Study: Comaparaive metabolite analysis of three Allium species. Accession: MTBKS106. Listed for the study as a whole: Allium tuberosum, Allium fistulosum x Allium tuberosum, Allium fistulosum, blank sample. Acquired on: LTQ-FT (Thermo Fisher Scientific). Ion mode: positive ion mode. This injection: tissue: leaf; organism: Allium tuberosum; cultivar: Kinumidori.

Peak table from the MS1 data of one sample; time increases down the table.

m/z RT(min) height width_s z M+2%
308.002 0.11 4.9e5 9 - -
309.998 0.18 5.2e5 7 1 1
309.998 0.33 5.0e5 13 1 43
235.181 0.38 3.7e5 25 - -
309.999 0.43 5.8e5 7 1 37
308.002 0.43 4.5e5 6 1 -
309.998 0.62 5.0e5 15 - -
235.181 0.62 3.2e5 7 - -
235.181 0.82 3.5e5 9 1 -
309.999 0.94 5.0e5 6 - -
308.002 0.94 4.4e5 6 - -
235.181 0.94 3.6e5 6 - -
235.181 0.99 3.8e5 24 - -
309.998 1.02 7.8e5 12 - -
311.995 1.04 2.8e5 26 1 -
308.001 1.19 1.0e6 45 1 99
235.181 1.19 5.4e5 12 1 -
610.276 1.19 2.2e5 85 - -
376.039 1.19 1.4e5 16 - -
265.954 1.19 1.2e5 16 - -
540.614 1.19 1.2e5 6 3 -
235.181 1.33 3.6e5 12 - -
235.181 1.48 3.8e5 4 1 -
309.999 1.50 4.8e5 6 - -
235.181 1.58 3.8e5 12 - -
309.998 1.68 6.3e5 29 1 2
235.181 1.75 3.5e5 15 - -
308.002 1.82 4.6e5 13 1 -
235.181 1.82 3.4e5 9 - -
309.998 1.90 5.4e5 16 1 3
309.999 2.27 5.0e5 15 - -
235.181 2.31 3.6e5 21 - -
308.002 2.34 4.7e5 13 - -
311.996 2.39 1.7e5 10 1 -
308.002 2.46 4.3e5 6 - -
309.998 2.49 5.3e5 29 - -
609.272 2.49 3.9e5 35 - -
308.001 2.54 5.3e5 27 - -
235.181 2.68 4.5e5 37 1 -
311.995 2.68 2.3e5 41 1 10
610.276 2.68 1.4e5 43 - -
308.001 2.78 5.1e5 4 1 -
308.001 2.85 6.7e5 6 1 93
308.001 3.02 5.0e5 22 - -
309.998 3.02 4.8e5 10 - -
235.181 3.12 4.3e5 29 - -
309.998 3.15 5.0e5 18 - -
311.995 3.15 1.8e5 13 - -
235.181 3.34 3.2e5 6 1 -
308.001 3.37 7.6e5 13 1 92
609.272 3.37 5.4e5 43 1 -
311.995 3.37 2.8e5 10 1 11
308.001 3.59 4.7e5 10 - -
235.181 3.61 3.8e5 19 1 -
309.998 3.66 7.3e5 24 1 -
308.002 3.66 5.5e5 7 - -
235.181 3.66 3.8e5 6 1 -
311.995 3.81 2.6e5 32 1 -
308.001 3.83 7.4e5 13 1 7
810.380 3.83 1.6e5 227 - -
308.002 3.86 4.8e5 10 1 10
235.181 3.86 4.1e5 10 1 -
309.998 3.93 4.3e5 7 - -
311.996 4.01 2.0e5 13 - -
235.181 4.03 3.4e5 16 1 -
309.999 4.18 4.9e5 6 - -
235.181 4.18 3.4e5 19 - -
308.001 4.25 5.8e5 21 - -
309.998 4.25 5.6e5 18 1 34
610.276 4.25 1.3e5 31 - -
235.181 4.30 3.3e5 9 1 -
309.999 4.32 4.4e5 9 1 39
309.998 4.52 5.0e5 15 - -
235.181 4.52 2.8e5 4 - -
308.002 4.69 4.4e5 6 - -
235.181 4.77 3.7e5 25 1 -
308.001 4.89 6.3e5 28 1 88
609.272 4.91 4.4e5 46 - -
311.995 4.91 2.0e5 32 - -
308.002 4.94 4.7e5 12 1 -
235.181 5.16 4.0e5 35 1 -
308.001 5.26 4.9e5 10 1 9
308.002 5.31 4.2e5 7 - -
311.995 5.36 1.8e5 25 - -
308.001 5.50 4.8e5 7 1 -
309.999 5.63 4.7e5 16 - -
235.181 5.63 3.7e5 18 - -
311.995 5.63 1.8e5 37 - -
235.181 5.80 3.8e5 4 1 -
308.002 5.85 5.1e5 6 - -
235.181 5.85 3.9e5 4 1 -
609.272 5.85 3.6e5 25 1 -
235.181 5.92 3.3e5 12 1 -
308.001 5.95 5.3e5 9 - -
309.998 5.95 4.7e5 13 1 -
308.001 6.07 4.4e5 10 - -
609.292 6.14 2.5e6 5 - -
810.441 6.14 9.5e5 5 2 -
235.182 6.14 6.4e5 8 - -
462.181 6.26 1.9e5 9 1 -
315.128 6.29 3.4e5 9 1 -
629.249 6.29 2.3e5 7 1 -
353.084 6.29 1.2e5 9 - -
285.118 6.41 1.2e5 9 - -
458.186 6.49 5.4e5 9 - -
800.302 6.49 1.4e5 7 - -
685.239 6.55 4.3e5 10 1 8
325.113 6.55 3.7e5 10 1 -
1027.355 6.55 3.1e5 10 1 12
1369.469 6.55 1.7e5 9 1 24
702.266 6.61 2.3e5 16 1 8
712.199 6.61 2.3e5 12 2 -
883.258 6.61 2.1e5 9 2 -
723.195 6.61 1.8e5 16 1 -
1054.316 6.61 1.5e5 12 2 -
381.079 6.64 2.7e5 19 1 7
360.150 6.64 2.4e5 17 1 -
504.193 6.64 1.8e5 7 1 -
541.142 6.64 1.7e5 9 2 -
738.152 6.64 1.5e5 9 - -
235.180 6.64 1.5e5 31 - -
378.035 6.75 2.2e5 33 1 48
810.917 6.78 1.8e5 15 1 -
263.016 6.78 1.6e5 11 - -
610.284 6.80 1.7e5 20 1 -
376.038 6.86 2.8e5 35 - -
810.415 6.86 2.1e5 18 - -
235.180 6.86 1.5e5 22 - -
402.106 6.91 1.8e5 6 - -
355.099 6.93 1.4e6 5 - -
178.053 6.93 1.3e6 5 1 -
500.143 6.93 8.5e5 5 - -
822.232 6.93 5.5e5 5 - -
332.134 6.93 4.9e5 5 - -
516.138 6.93 2.6e5 5 - -
178.054 6.93 2.3e5 5 - -
942.275 6.93 1.8e5 6 - -
178.052 6.93 1.8e5 6 - -
219.080 6.93 1.6e5 5 - -
664.116 6.93 1.6e5 6 - -
444.117 6.93 1.3e5 5 1 -
416.158 6.96 9.4e5 8 - -
356.191 6.98 2.2e5 5 - -
237.060 7.07 1.2e5 5 - -
382.080 7.09 1.2e5 12 - -
237.060 7.19 4.7e5 14 1 -
235.180 7.72 1.2e5 23 - -
438.981 7.81 5.0e5 52 1 -
437.973 7.81 2.7e5 50 - -
631.008 7.94 3.1e5 42 1 4
823.035 7.94 1.5e5 35 - -
210.061 7.94 1.2e5 23 - -
235.181 8.31 1.2e5 25 - -
235.180 8.58 1.3e5 20 - -
235.181 8.98 1.2e5 7 - -
235.180 9.09 1.2e5 10 - -
235.180 9.49 1.2e5 19 - -
810.415 9.86 2.8e5 130 - -
438.981 10.45 4.1e5 16 1 -
437.973 10.45 2.4e5 16 - -
631.008 10.48 2.6e5 13 1 -
823.036 10.48 1.6e5 10 1 -
210.061 10.48 1.3e5 7 - -
239.113 10.56 1.3e5 11 1 -
235.180 10.61 1.2e5 34 - -
235.180 11.49 1.2e5 21 - -
739.249 11.87 1.6e5 7 - -
767.244 11.87 1.3e5 7 - -
253.128 12.05 1.2e5 7 - -
173.128 12.40 2.2e5 10 - -
173.129 12.49 1.6e5 7 - -
649.218 12.55 2.2e5 8 1 -
781.259 12.62 1.7e5 21 1 -
235.180 12.65 1.2e5 21 - -
253.128 12.68 1.1e5 10 - -
173.128 12.81 4.0e5 9 1 -
253.128 12.97 1.2e5 7 - -
781.260 13.09 3.5e5 10 1 -
235.180 13.12 1.3e5 21 - -
798.287 13.12 1.2e5 10 1 -
235.181 13.45 1.2e5 8 - -
267.144 13.65 1.2e5 11 - -
282.155 13.68 3.4e5 25 1 -
282.155 13.71 3.9e5 9 1 -
529.249 13.71 1.8e5 8 1 -
265.128 13.71 1.5e5 8 1 -
267.144 13.81 3.5e5 11 1 -
267.144 13.84 3.3e5 7 1 -
284.170 13.84 1.3e5 9 - -
235.180 13.99 1.3e5 31 - -
235.181 14.05 1.2e5 10 - -
396.089 14.07 1.4e5 11 1 13
344.083 14.19 2.7e5 21 - -
394.128 14.38 1.4e5 20 1 -
235.180 14.46 1.5e5 21 - -
235.181 14.76 1.3e5 14 - -
166.086 14.84 3.3e5 8 1 -
207.113 14.87 7.4e5 10 1 -
207.114 14.87 1.1e5 10 - -
166.086 14.90 3.8e5 7 1 -
235.180 15.04 1.6e5 19 1 -
235.181 15.16 1.4e5 7 1 -
235.180 15.22 1.5e5 18 - -
220.118 15.27 1.6e5 11 - -
354.078 15.40 1.2e6 15 1 9
235.181 15.53 1.3e5 7 - -
789.208 15.60 2.2e5 13 1 7
235.180 15.60 1.6e5 13 - -
773.213 15.79 2.9e5 12 1 9
235.180 15.79 1.6e5 17 1 -
773.213 16.11 1.1e6 12 1 11
235.180 16.14 1.6e5 21 1 -
378.036 16.45 2.0e5 7 - -
235.180 16.48 1.7e5 11 - -
235.181 16.57 1.7e5 5 - -
376.038 16.66 2.9e5 238 - -
235.180 16.66 1.7e5 11 - -
235.180 16.99 1.8e5 22 - -
336.150 17.20 2.4e5 6 2 -
235.180 17.23 1.9e5 21 1 -
336.150 17.25 2.0e5 5 2 -
205.097 17.28 9.4e5 11 1 -
246.123 17.28 2.3e5 9 1 -
246.124 17.30 2.1e5 10 1 -
205.098 17.30 1.2e5 10 - -
205.097 17.33 9.3e5 10 - -
291.101 17.41 1.4e5 8 1 -
235.181 17.44 1.7e5 7 - -
778.746 17.67 2.0e5 9 - -
778.546 17.67 1.9e5 9 1 -
778.946 17.67 1.6e5 9 - -
648.956 17.67 1.5e5 9 3 -
779.146 17.67 1.4e5 7 - -
235.180 17.70 2.1e5 23 - -
367.160 17.73 1.2e5 12 - -
764.331 17.82 2.2e5 7 - -
470.109 17.82 2.0e5 11 1 12
764.531 17.82 1.9e5 9 - -
764.731 17.82 1.8e5 9 - -
764.931 17.82 1.2e5 9 - -
383.191 17.90 2.8e5 7 1 -
235.181 17.90 2.5e5 14 - -
235.180 18.16 2.1e5 34 - -
470.108 18.16 2.1e5 11 1 15
487.192 18.38 5.2e5 9 1 -
470.108 18.49 2.7e5 14 1 14
235.181 18.52 2.3e5 20 1 -
375.238 18.64 1.2e5 9 - -
761.333 18.67 3.3e5 7 - -
761.132 18.67 3.0e5 7 1 -
761.533 18.67 2.9e5 7 - -
761.733 18.67 2.2e5 7 - -
761.933 18.67 1.4e5 7 - -
760.932 18.67 1.2e5 7 - -
833.067 18.76 1.9e5 7 2 -
832.816 18.76 1.3e5 5 2 -
470.109 18.84 1.5e5 6 - -
766.181 18.87 4.4e5 12 1 -
609.272 18.87 1.2e5 9 - -
235.181 18.89 2.5e5 17 - -
736.207 18.89 2.4e5 9 1 -
380.094 18.92 2.0e7 9 1 8
759.183 18.92 1.2e6 8 1 15
782.249 18.92 7.0e5 8 1 -
906.303 18.92 3.9e5 9 1 -
1138.274 18.92 3.2e5 6 1 -
736.170 18.92 1.5e5 14 1 -
802.269 18.92 1.4e5 8 - -
770.321 19.00 2.2e5 9 1 -
417.176 19.21 3.9e5 9 - -
833.346 19.21 2.3e5 7 1 -
850.373 19.21 1.4e5 7 - -
434.202 19.21 1.2e5 9 - -
393.248 19.27 2.2e5 7 1 -
373.222 19.30 3.7e5 9 - -
391.233 19.30 2.1e5 9 - -
537.291 19.33 2.6e5 11 1 -
375.238 19.33 1.6e5 9 1 -
235.181 19.36 2.7e5 21 - -
441.233 19.36 1.5e5 9 1 -
417.103 19.45 1.4e5 21 - -
387.202 19.48 2.2e5 9 1 -
387.093 19.51 3.7e5 23 1 -
323.073 19.62 1.5e5 9 - -
393.248 19.65 1.4e5 9 - -
389.217 19.68 1.1e6 8 1 2
380.097 19.68 6.8e5 10 - -
235.181 19.68 2.9e5 24 - -
482.039 19.68 1.3e5 13 - -
666.313 19.71 1.9e5 10 1 -
470.109 19.71 1.7e5 15 - -
768.305 19.71 1.7e5 8 - -
380.094 19.76 3.9e6 8 1 9
766.181 19.76 5.4e5 10 1 7
235.181 19.92 2.3e5 15 - -
465.234 19.98 4.4e5 7 1 -
949.263 20.04 1.6e5 9 1 -
235.181 20.11 2.0e5 15 - -
309.191 20.11 1.7e5 15 1 -
505.265 20.11 1.4e5 26 1 -
552.193 20.20 1.6e5 13 1 -
537.209 20.20 1.5e5 9 1 -
630.112 20.23 1.3e5 13 1 -
623.292 20.29 2.5e5 9 1 -
461.239 20.29 1.6e5 9 1 -
640.318 20.29 1.2e5 9 1 -
470.109 20.32 7.4e5 18 1 14
367.196 20.35 1.3e5 11 - -
391.233 20.52 1.2e6 7 1 -
408.260 20.52 1.4e5 9 - -
235.181 20.55 2.5e5 16 - -
609.272 20.58 1.2e5 26 1 -
465.234 20.65 1.5e5 9 - -
434.202 20.68 2.7e5 9 1 -
623.292 20.68 1.4e5 11 1 -
461.239 20.71 2.8e5 11 1 -
235.181 20.71 2.7e5 15 1 -
391.233 20.80 7.2e5 8 1 -
373.222 20.80 1.3e5 13 1 -
408.260 20.80 1.2e5 8 - -
453.233 20.83 1.7e5 9 1 -
459.223 20.93 1.4e5 13 1 -
359.170 20.99 1.3e5 9 - -
479.249 21.11 6.2e5 9 1 -
235.181 21.20 2.3e5 9 1 -
949.264 21.32 2.0e5 9 1 -
410.218 21.32 1.2e5 7 - -
529.215 21.35 3.1e5 7 - -
982.837 21.38 4.9e5 9 3 -
751.109 21.38 1.7e5 7 2 -
395.192 21.38 1.3e5 11 - -
412.067 21.38 1.2e5 9 - -
750.858 21.38 1.1e5 7 2 -
235.181 21.41 3.0e5 13 - -
475.218 21.45 1.3e5 14 1 -
401.108 21.48 1.5e5 18 1 -
235.181 21.52 2.7e5 31 1 -
405.176 21.62 1.9e5 10 - -
507.280 21.62 1.8e5 10 1 -
403.124 21.71 1.7e5 8 - -
977.504 21.81 1.6e5 8 3 -
395.184 21.88 1.2e5 11 1 -
395.192 21.91 1.6e6 13 1 -
412.218 21.91 3.5e5 13 1 -
789.377 21.91 2.2e5 9 1 -
449.111 21.91 1.8e5 13 1 -
537.291 22.00 3.4e5 9 1 -
235.181 22.03 2.6e5 16 - -
452.065 22.06 2.0e5 9 1 -
713.230 22.09 1.6e5 9 1 -
374.145 22.12 2.1e5 12 1 -
373.222 22.12 1.1e5 22 1 -
624.304 22.15 2.2e5 9 1 -
337.041 22.15 1.6e5 16 - -
453.233 22.15 1.5e5 16 1 -
235.181 22.17 2.4e5 9 - -
235.181 22.32 2.6e5 15 - -
477.234 22.48 9.9e5 9 1 -
531.153 22.48 2.0e5 9 1 -
494.260 22.48 1.6e5 9 - -
235.181 22.51 2.7e5 11 - -
375.238 22.67 3.2e5 6 1 -
235.181 22.74 2.1e5 10 - -
1106.547 22.74 2.1e5 8 2 -
178.036 22.77 2.0e5 8 - -
178.035 22.84 2.1e5 12 - -
457.207 22.87 1.2e5 10 - -
492.244 22.87 1.2e5 10 - -
475.218 22.87 1.2e5 11 1 -
419.191 22.90 3.9e5 9 - -
459.223 22.99 2.8e5 33 1 -
178.036 23.14 2.2e5 16 - -
409.207 23.20 1.8e5 16 1 -
452.228 23.24 2.1e5 7 1 -
235.181 23.30 2.7e5 13 1 -
607.333 23.33 1.3e5 9 - -
810.358 23.36 6.6e5 9 1 -
810.858 23.36 3.1e5 9 - -
810.107 23.39 5.6e5 13 2 -
809.857 23.39 3.3e5 13 - -
235.181 23.39 2.6e5 7 - -
452.228 23.47 2.0e5 9 - -
235.181 23.74 2.3e5 11 - -
459.223 23.80 4.6e5 26 1 -
969.400 23.86 4.5e5 9 1 11
461.238 23.86 3.2e5 8 1 -
388.160 23.86 1.7e5 9 - -
461.239 23.93 6.4e5 7 1 -
235.181 23.93 2.8e5 16 - -
515.158 23.93 1.9e5 9 - -
478.265 23.93 1.5e5 9 1 -
235.181 24.02 2.4e5 11 - -
235.181 24.24 3.0e5 20 - -
969.401 24.24 2.8e5 9 1 12
461.239 24.27 1.3e6 13 1 2
515.158 24.27 2.7e5 13 1 -
478.265 24.27 2.0e5 13 1 -
235.181 24.30 3.0e5 11 - -
609.272 24.59 1.4e5 36 - -
431.119 24.62 1.6e5 9 - -
